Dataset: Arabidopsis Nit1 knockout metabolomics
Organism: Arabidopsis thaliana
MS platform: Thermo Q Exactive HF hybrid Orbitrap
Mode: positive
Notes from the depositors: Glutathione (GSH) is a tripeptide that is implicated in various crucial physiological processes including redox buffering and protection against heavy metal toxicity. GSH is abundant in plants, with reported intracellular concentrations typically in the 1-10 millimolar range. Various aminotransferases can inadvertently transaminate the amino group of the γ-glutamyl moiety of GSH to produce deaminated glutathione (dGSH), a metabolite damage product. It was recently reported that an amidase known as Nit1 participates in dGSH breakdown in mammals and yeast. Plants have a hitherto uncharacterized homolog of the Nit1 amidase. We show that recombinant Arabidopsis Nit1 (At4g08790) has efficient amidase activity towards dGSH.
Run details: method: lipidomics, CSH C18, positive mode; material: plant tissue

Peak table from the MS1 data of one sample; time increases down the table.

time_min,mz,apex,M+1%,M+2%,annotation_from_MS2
3.28,780.527,8.2e6,50,15,
3.28,130.159,6.6e6,-,-,C8H20N+
3.29,736.493,9.0e6,43,12,
3.29,788.508,1.1e7,50,12,
3.31,336.327,4.2e6,23,-,C22H41NO [M+H]+
3.31,811.498,4.0e6,66,-,
3.32,585.431,1.3e7,43,9,Antheraxanthin; C40H56O3 [M+H]+
3.32,817.472,3.9e6,50,15,
3.35,130.159,1.2e7,-,-,C8H20N+
3.35,301.141,5.2e6,-,-,
3.42,149.024,2.3e7,-,-,C8H5O3+
3.43,772.550,4.1e6,44,12,
3.44,789.513,1.6e7,45,13,
3.44,784.558,6.2e6,51,15,
3.44,551.426,4.2e8,43,10,
3.44,279.159,3.4e7,16,-,
3.44,533.415,5.2e6,44,9,
3.44,137.854,4.2e6,-,-,
3.44,459.362,4.1e6,42,-,
3.45,391.285,4.6e8,26,4,
3.45,149.024,7.9e7,9,-,C8H5O3+
3.45,568.428,3.4e7,-,-,
3.45,569.434,2.5e7,30,7,
3.45,613.426,1.5e7,44,10,
3.45,478.390,1.4e7,27,6,C29H52NO4+
3.45,567.421,1.1e7,-,-,
3.45,436.343,7.0e6,31,3,
3.45,585.431,6.0e6,49,11,C40H57O3+
3.46,413.267,9.7e6,26,5,
3.46,591.418,5.3e6,45,-,
3.47,371.316,2.4e7,24,-,Di(2-ethylhexyl) adipate; C22H42O4 [M+H]+
3.47,388.343,7.4e6,22,-,C22H42O4 [M+NH4]+
3.49,636.461,8.7e6,36,9,C33H67NO8P+
3.50,856.525,1.2e8,49,17,
3.50,595.473,1.3e7,41,8,C39H63O4+
3.50,872.529,1.2e7,50,17,
3.50,338.342,9.0e6,24,3,C22H44NO+
3.50,808.557,8.7e6,46,16,
3.50,855.503,4.8e6,-,-,
3.50,861.481,4.6e6,44,17,
3.50,796.550,4.0e6,55,-,
3.51,782.499,5.5e6,47,14,PG 36:7; C42H69O10P [M+NH4]+
3.52,736.501,2.3e7,43,104,
3.52,741.456,1.7e7,46,12,
3.52,760.490,5.8e6,44,10,
3.55,772.490,8.6e6,47,13,
3.56,750.508,1.4e8,47,13,C42H72NO8P [M+H]+
3.57,931.540,8.7e7,55,18,
3.57,149.024,2.1e7,-,-,C8H5O3+
3.57,926.585,3.2e8,55,18,
3.57,585.452,3.8e7,41,9,C37H61O5+
3.60,790.524,1.5e7,44,13,
3.62,784.514,8.5e6,46,12,PG 36:6; C42H71O10P [M+NH4]+
3.62,595.473,4.1e6,45,10,C39H63O4+
3.63,774.566,4.5e6,44,12,
3.63,789.469,3.9e6,41,11,C42H71NaO10P+
3.63,351.269,6.0e6,28,4,C25H35O+
3.63,312.327,4.8e6,24,-,C20H42NO+
3.66,767.472,1.4e7,47,14,
3.66,762.517,6.2e6,42,12,
3.68,338.342,1.9e8,24,2,C22H44NO+
3.68,675.677,3.4e7,49,13,C44H87N2O2+
3.68,360.324,1.3e7,22,3,
3.68,431.179,7.1e6,25,3,
3.68,205.086,5.0e6,-,-,C12H13O3+
3.69,755.471,7.9e6,49,12,
3.69,750.516,6.4e6,44,14,
3.69,141.001,4.0e6,-,-,
3.70,761.497,9.1e6,46,11,
3.70,783.480,4.1e6,42,12,
3.72,149.024,2.0e7,-,-,C8H5O3+
3.72,130.159,1.3e7,-,-,C8H20N+
3.72,764.524,1.3e7,47,12,C43H75NO8P+
3.72,186.058,1.2e7,7,-,
3.73,429.373,1.3e7,33,5,
3.73,945.556,6.7e6,55,20,
3.74,858.541,1.9e7,51,18,
3.74,940.601,4.3e6,56,13,
3.74,568.428,1.3e7,-,-,
3.74,874.545,7.7e6,51,13,PI 36:5; C45H77O13P [M+NH4]+
3.74,597.489,6.9e6,42,10,C39H65O4+
3.77,551.426,2.5e7,44,8,
3.77,377.284,1.2e7,28,4,
3.77,762.508,9.5e6,46,-,
3.77,569.432,5.3e6,23,4,
3.77,767.471,3.9e6,52,-,
3.77,740.524,2.3e7,44,11,
3.77,337.274,4.1e6,23,-,C21H37O3+
3.80,743.472,2.0e7,46,12,
3.80,738.517,8.2e6,45,-,
3.80,149.024,2.0e7,-,-,C8H5O3+
3.82,158.027,1.1e7,-,-,
3.82,141.001,4.0e6,-,-,
3.83,774.505,5.9e6,47,-,C42H74NO8P [M+Na]+
3.83,752.524,8.2e7,46,12,C42H75NO8P+
3.83,419.316,1.0e7,26,-,
3.84,933.556,3.4e7,53,17,
3.85,928.600,4.9e7,56,18,
3.85,149.024,1.7e7,-,-,C8H5O3+
3.86,769.486,6.0e7,49,13,
3.86,792.565,5.0e6,42,-,
3.86,130.159,9.8e6,-,-,C8H20N+
3.88,146.360,4.8e6,-,-,
3.88,233.190,4.1e6,-,-,C16H25O+
3.88,729.493,3.9e6,58,-,
3.88,764.532,3.3e9,48,13,
3.88,585.452,5.2e8,40,9,C37H61O5+
3.88,335.258,4.9e7,21,2,C21H35O3+
3.88,307.227,3.3e7,23,-,C19H31O3+
3.88,191.129,3.3e7,13,-,
3.88,567.441,2.9e7,39,9,C37H59O4+
3.88,191.135,2.5e7,12,-,
3.88,747.505,1.7e7,46,-,
3.88,191.380,1.6e7,-,-,
3.88,191.385,1.1e7,-,-,
3.91,551.426,3.4e7,44,7,
3.91,602.478,4.5e6,-,-,
3.92,778.539,2.2e9,48,13,C44H76NO8P [M+H]+
3.92,194.631,2.3e7,-,-,
3.92,194.637,1.5e7,-,-,
3.92,194.882,1.1e7,-,-,
3.92,194.888,7.2e6,-,-,
3.92,184.074,4.0e6,-,-,C5H15NO4P+
3.94,238.650,7.2e6,19,-,
3.94,238.900,4.3e6,-,-,
3.95,954.616,6.8e8,58,19,
3.95,613.483,8.0e7,41,10,C39H65O5+
3.95,238.657,4.3e6,21,-,
3.95,595.473,4.1e6,45,-,C39H63O4+
3.95,959.572,9.8e6,59,18,
3.96,130.159,8.9e6,-,-,C8H20N+
3.97,834.541,1.0e8,48,17,
3.98,934.642,4.5e6,64,22,
3.99,571.473,4.1e8,41,-,C37H63O4+
3.99,743.487,1.4e8,44,11,
4.00,594.474,4.0e6,-,-,
4.00,760.514,5.7e8,44,12,
4.00,740.524,1.1e7,46,13,C41H75NO8P+
4.00,130.159,7.8e6,-,-,C8H20N+
4.00,190.125,5.7e6,14,-,
4.00,397.383,4.5e6,33,-,
4.00,142.865,4.0e6,-,-,
4.00,190.130,3.9e6,-,-,
4.01,850.545,5.1e7,48,13,PI 34:3; C43H77O13P [M+NH4]+
4.01,833.519,2.2e7,-,-,
4.01,818.555,1.3e7,43,-,
4.01,788.545,6.8e6,43,51,
4.01,848.581,4.6e6,52,-,C48H82NO9P [M+H]+
4.01,765.472,4.2e6,51,15,
4.02,766.539,3.1e7,40,12,
4.03,736.493,2.0e8,47,11,PE 36:6; C41H70NO8P [M+H]+
4.03,734.522,1.0e7,46,-,
4.04,141.001,3.9e6,7,-,
4.06,728.524,4.6e7,42,10,C40H75NO8P+
4.06,391.285,5.9e6,29,-,
4.07,769.487,7.2e6,45,-,
4.07,909.557,6.1e6,52,15,
4.07,783.503,5.4e6,46,11,
4.07,820.550,4.5e6,48,-,
4.07,904.601,4.3e6,49,16,
4.08,279.159,2.7e7,17,2,
4.08,149.024,1.8e7,8,-,C8H5O3+
4.08,205.086,4.5e6,-,-,C12H13O3+
4.10,740.532,8.0e6,47,20,
4.10,758.499,6.0e6,43,-,
4.10,745.487,1.2e7,47,11,
4.11,130.159,1.2e7,-,-,C8H20N+
4.11,186.058,1.2e7,8,4,
4.13,149.024,1.7e7,-,-,C8H5O3+
4.13,767.485,6.1e6,54,-,C40H73O10P [M+Na]+
4.14,728.524,7.3e7,46,11,C40H75NO8P+
4.14,790.556,6.7e6,42,28,
4.16,762.529,3.0e8,45,13,PG 34:3; C40H73O10P [M+NH4]+
4.16,573.489,2.4e8,41,9,
4.16,754.540,2.1e8,46,12,
4.16,745.503,6.9e7,46,12,C40H73O10P [M+H]+
4.16,930.616,1.9e7,55,19,
4.19,794.579,5.1e6,54,-,
4.20,335.258,8.2e6,23,-,C21H35O3+
4.20,309.243,6.7e6,18,-,C19H33O3+
4.20,766.548,6.5e8,47,13,
4.20,587.468,8.5e7,39,9,
4.20,771.502,3.7e7,49,14,
4.20,570.510,8.3e6,37,-,C34H68NO5+
4.20,569.457,6.9e6,44,-,C37H61O4+
4.20,191.633,6.5e6,12,-,
4.20,191.639,4.3e6,12,-,
4.21,732.563,3.7e7,45,11,C40H77NO10 [M+H]+
4.21,130.159,1.1e7,-,-,C8H20N+
4.23,802.535,6.7e6,-,-,C44H78NNaO8P+
4.25,780.555,3.1e9,48,13,C44H78NO8P [M+H]+
4.25,195.135,3.2e7,12,-,
4.25,195.141,2.1e7,13,-,
4.25,195.386,1.5e7,-,-,
4.25,474.416,1.3e7,27,-,DG 24:0; C27H52O5 [M+NH4]+
4.25,195.392,9.7e6,-,-,
4.25,184.074,4.3e6,-,-,C5H15NO4P+
4.25,781.623,5.9e6,-,-,
4.26,130.159,9.5e6,-,-,C8H20N+
4.27,956.631,9.8e7,56,20,
4.28,712.494,6.1e6,60,-,
4.28,570.510,5.9e6,-,-,C34H68NO5+
4.28,734.569,3.9e6,-,-,
4.30,792.563,3.6e9,50,14,
4.30,613.483,5.0e8,43,10,C39H64O5 [M+H]+
4.30,335.258,6.5e7,22,2,
4.30,198.137,3.6e7,13,-,
4.30,198.143,2.6e7,14,-,
4.30,595.473,2.3e7,42,10,C39H63O4+
4.30,836.556,2.1e7,57,18,
4.30,793.598,1.9e7,21,-,
4.30,198.388,1.8e7,-,-,
4.30,775.537,1.5e7,59,16,
4.30,198.394,1.3e7,-,-,
4.30,153.368,4.7e6,-,-,
4.30,337.274,4.1e6,13,-,
4.30,333.242,4.1e6,-,-,
4.30,797.518,3.1e7,49,11,
4.30,819.572,4.4e6,-,-,
4.33,762.529,1.0e8,42,12,PG 34:3; C40H73O10P [M+NH4]+
4.33,573.489,9.2e7,41,-,
4.33,742.539,3.5e7,49,-,C41H76NO8P [M+H]+
4.33,745.503,2.8e7,40,12,C40H74O10P+
4.33,850.597,4.4e6,59,-,
4.34,820.597,5.4e6,52,13,
4.35,575.504,5.5e7,39,9,
4.35,852.561,4.0e7,50,14,PI 34:2; C43H79O13P [M+NH4]+
4.35,835.534,2.1e7,46,15,C43H79O13P [M+H]+
4.36,806.570,3.1e7,47,13,C46H81NO8P+
4.37,738.508,4.9e8,44,12,PE 36:5; C41H72NO8P [M+H]+
4.37,184.624,5.2e6,-,-,
4.38,982.647,2.8e7,56,19,
4.38,752.523,4.4e6,49,-,
4.38,816.517,6.1e6,54,14,
4.39,768.555,2.4e7,45,13,
4.39,754.539,2.3e7,49,13,
4.40,730.540,5.7e7,43,10,C40H77NO8P+
4.40,149.024,2.2e7,-,-,C8H5O3+
4.40,987.603,1.4e7,63,21,
4.40,391.285,6.6e6,28,5,
4.40,822.565,6.5e6,47,14,C46H80NO9P [M+H]+
4.40,760.488,5.2e6,47,9,
4.43,130.159,1.3e7,-,-,C8H20N+
4.43,280.163,5.4e6,-,-,
4.43,205.086,5.2e6,14,-,C12H13O3+
4.44,186.058,1.2e7,8,4,
4.44,760.515,6.4e6,40,-,PS 34:2; C40H74NO10P [M+H]+
4.45,747.503,8.1e6,44,13,
4.46,141.001,3.8e6,6,6,
4.47,279.159,2.9e7,-,-,
4.47,742.548,4.2e6,51,13,
4.50,872.602,1.0e7,50,13,
4.50,846.587,9.9e6,47,43,
4.50,794.571,9.1e6,50,13,C45H80NO8P [M+H]+
4.50,602.479,4.9e6,40,9,DG 34:6; C37H60O5 [M+NH4]+
4.51,764.544,1.4e8,44,11,PG 34:2; C40H75O10P [M+NH4]+
4.51,575.504,1.3e8,42,9,
4.51,747.519,3.9e7,40,9,C40H75O10P [M+H]+
4.52,769.500,5.9e6,48,-,C40H75O10P [M+Na]+
4.55,773.518,1.3e7,48,-,
4.56,778.537,1.0e7,49,-,C42H78NO8P [M+Na]+
4.56,742.547,9.7e6,48,10,
4.56,768.562,1.3e8,48,13,
4.56,589.483,1.6e7,39,-,C37H65O5+
4.58,756.555,2.3e9,46,12,
4.58,189.135,2.4e7,12,-,
4.58,189.141,1.6e7,13,-,
4.58,189.386,1.1e7,-,-,
4.58,189.391,7.0e6,-,-,
4.60,782.571,2.9e9,50,13,
4.60,932.632,4.8e8,53,18,
4.60,591.499,4.7e7,35,10,
4.60,195.639,3.1e7,12,-,
4.60,195.645,1.9e7,-,-,
4.60,195.890,1.5e7,-,-,
4.60,313.274,1.0e7,10,-,C19H37O3+
4.60,335.258,1.0e7,23,-,C21H35O3+
4.60,195.895,9.0e6,-,-,
4.60,573.488,6.6e6,52,-,
4.60,184.074,6.5e6,-,-,C5H15NO4P+
4.60,233.154,4.7e6,-,-,
4.60,757.452,4.2e6,-,-,
4.63,812.556,4.8e6,50,-,SQDG 32:0; C41H78O12S [M+NH4]+
4.63,937.587,4.0e6,49,-,
4.64,958.647,2.9e7,59,20,
4.64,804.552,6.8e6,43,-,
4.66,794.578,2.9e8,51,15,
4.66,615.499,3.6e7,44,12,C39H67O5+
4.67,549.488,3.9e7,39,8,C35H65O4+
4.67,738.529,2.8e7,41,-,PG 32:1; C38H73O10P [M+NH4]+
4.67,721.503,9.8e6,41,-,C38H73O10P [M+H]+
4.69,716.568,5.7e7,43,11,C40H78NO9+
4.69,744.555,4.6e7,45,12,C41H78NO8P [M+H]+
4.69,799.534,2.3e7,51,14,
4.69,838.572,1.0e7,47,16,
4.69,554.515,8.6e6,34,7,
4.73,714.508,4.6e8,42,10,PE 34:3; C39H72NO8P [M+H]+
4.73,808.586,7.9e7,52,15,
4.73,764.544,2.4e7,41,12,PG 34:2; C40H75O10P [M+NH4]+
4.73,575.504,2.2e7,40,-,
4.73,728.524,5.9e6,38,13,C40H75NO8P+
4.73,747.518,5.7e6,41,12,C40H76O10P+
4.73,178.624,4.6e6,-,-,
4.75,740.524,3.6e8,45,12,PE 36:4; C41H74NO8P [M+H]+
4.75,984.664,5.1e6,56,20,
4.76,577.519,3.9e6,47,11,
4.77,569.436,4.2e6,33,13,C40H57O2+
4.78,770.570,1.6e7,48,14,C43H80NO8P [M+H]+
4.78,820.595,2.0e7,51,19,
4.78,784.548,6.0e6,49,15,
4.79,392.778,4.2e6,58,-,
4.80,825.550,1.5e7,50,14,
4.80,399.363,1.4e7,33,4,
4.80,762.505,5.4e6,53,-,C41H74NO8P [M+Na]+
4.80,391.285,7.1e6,29,34,
4.81,787.534,4.0e6,50,14,
4.82,905.508,1.1e7,70,36,
4.82,702.508,4.0e6,45,-,PE 33:2; C38H72NO8P [M+H]+
4.84,279.159,3.4e7,17,2,
4.84,149.024,2.4e7,-,-,C8H5O3+
4.84,205.086,5.4e6,-,-,C12H13O3+
4.84,141.001,4.4e6,6,5,
4.85,130.159,1.4e7,-,-,C8H20N+
4.86,740.547,1.7e7,40,10,C38H79NO10P+
4.86,770.571,3.8e7,49,12,C43H80NO8P [M+H]+
4.86,551.504,2.4e7,41,8,C35H67O4+
4.86,723.519,5.5e6,47,9,C38H75O10P [M+H]+
4.86,745.500,5.5e6,42,10,C38H75O10P [M+Na]+
4.87,766.539,4.0e6,48,10,PE 38:5; C43H76NO8P [M+H]+
4.89,186.058,1.2e7,8,-,
4.89,951.603,6.9e6,54,20,
4.89,946.647,5.1e6,50,18,
4.90,732.555,6.0e7,44,11,
4.90,554.515,5.0e6,33,7,
4.90,603.535,4.3e6,43,10,
4.91,796.586,2.1e7,52,15,C45H83NO8P+
4.91,771.516,7.0e6,50,13,
4.91,577.520,8.7e7,42,8,C37H69O4+
4.91,766.560,7.3e7,45,12,PG 34:1; C40H77O10P [M+NH4]+
4.91,749.534,2.0e7,42,11,C40H77O10P [M+H]+
4.93,808.594,3.9e6,47,21,
4.95,466.535,8.8e6,33,-,
4.96,189.890,1.0e7,-,-,
4.97,758.571,2.2e9,46,12,C42H81NO8P+
4.97,189.639,2.3e7,-,-,
4.97,189.645,1.5e7,-,-,
4.97,189.895,6.5e6,-,-,
4.97,717.592,6.3e6,48,-,
5.00,934.647,8.8e7,55,18,
5.00,630.510,1.6e7,45,9,DG 36:6; C39H64O5 [M+NH4]+
5.00,130.159,1.1e7,-,-,C8H20N+
5.00,313.274,7.6e6,-,-,C19H37O3+
5.00,337.274,5.5e6,21,-,C21H37O3+
5.01,780.552,9.4e6,49,22,C42H80NO8P [M+Na]+
5.01,939.602,7.6e6,52,-,
5.01,887.496,5.3e6,68,37,
5.02,772.585,1.5e7,-,-,
5.02,728.524,4.5e6,41,-,
5.05,784.586,9.9e8,48,13,
5.05,770.579,1.2e8,49,-,
5.05,591.499,1.6e7,40,8,
5.05,196.143,1.0e7,13,-,
5.05,874.618,9.2e6,45,16,
5.05,196.394,5.0e6,-,-,
5.05,196.149,6.7e6,13,-,
5.06,796.594,8.1e7,51,14,
5.06,413.378,7.4e7,32,5,
5.06,806.568,1.8e7,45,8,
5.06,775.534,1.8e7,47,11,
5.06,617.515,9.6e6,36,-,C39H69O5+
5.06,960.663,6.1e6,65,19,
5.06,690.508,3.9e6,40,-,
5.08,130.159,1.4e7,-,-,C8H20N+
5.09,801.550,2.3e7,51,14,
5.10,149.024,2.1e7,-,-,C8H5O3+
5.11,744.555,5.1e6,51,-,
5.12,810.602,7.7e7,51,14,C46H84NO8P [M+H]+
5.12,738.505,4.1e6,42,11,C39H74NO8P [M+Na]+
5.15,716.524,9.9e8,43,11,PE 34:2; C39H74NO8P [M+H]+
5.15,746.570,1.1e7,50,10,
5.15,179.128,1.0e7,-,-,
5.15,730.539,1.0e7,51,-,C40H77NO8P+
5.15,575.503,9.2e6,38,7,
5.15,179.133,6.4e6,11,-,
5.15,196.143,6.2e6,12,-,
5.15,179.378,4.5e6,-,-,
5.16,784.586,5.8e8,49,13,
5.19,960.663,3.5e7,55,20,
5.19,743.543,2.1e7,28,-,
5.19,965.618,1.7e7,59,17,
5.19,806.568,4.6e6,53,15,
5.21,742.539,4.5e7,-,-,PE 36:3; C41H76NO8P [M+H]+
5.21,149.024,1.9e7,-,-,C8H5O3+
5.21,822.610,5.2e6,46,17,
5.22,919.559,6.8e6,64,19,
5.23,149.024,1.8e7,-,-,C8H5O3+
5.24,430.381,1.4e7,28,5,
5.24,577.520,5.4e6,41,10,C37H69O4+
5.24,766.561,4.5e6,43,-,PG 34:1; C40H77O10P [M+NH4]+
5.24,907.524,2.3e8,73,41,
